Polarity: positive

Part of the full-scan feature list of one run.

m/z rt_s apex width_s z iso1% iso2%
610.678 47 1.9e2 3 - - -
778.586 47 1.7e2 4 - - -
946.496 47 1.4e2 3 - - -
696.626 47 1.3e2 2 - - -
1032.444 47 1.3e2 3 - - -
612.675 47 1.0e2 2 - - -
594.707 47 1.0e2 3 - - -
530.724 47 6.9e1 3 - - -
1368.258 47 6.6e1 2 1 59 -
290.834 47 2.7e3 4 1 5 -
206.877 47 1.7e3 3 - - -
542.694 47 1.1e3 3 - - -
122.925 47 1.0e3 4 - - -
292.837 47 9.7e2 3 - - -
458.743 47 8.9e2 3 - - -
526.724 47 6.1e2 3 - - -
544.693 47 6.0e2 4 - - -
208.882 47 5.5e2 4 - - -
460.741 47 4.3e2 2 - - -
124.927 47 2.2e2 3 - - -
694.628 47 1.9e2 3 - - -
444.768 47 1.9e2 3 - - -
190.912 47 1.9e2 3 - - -
626.650 47 1.8e2 3 - - -
710.603 47 1.5e2 3 - - -
546.695 47 1.5e2 4 - - -
780.578 47 1.4e2 3 - - -
864.538 47 1.3e2 3 - - -
1116.403 47 1.2e2 3 - - -
878.508 47 1.2e2 4 - - -
712.597 47 1.1e2 2 - - -
880.509 47 9.9e1 3 - - -
1036.405 47 9.6e1 3 - - -
846.560 47 9.3e1 3 - - -
884.482 47 8.2e1 3 - - -
1124.367 47 6.8e1 2 - - -
212.845 49 4.4e2 2 - - -
175.119 49 2.3e2 3 - - -
174.894 49 2.1e2 3 - - -
105.117 49 1.1e2 2 - - -
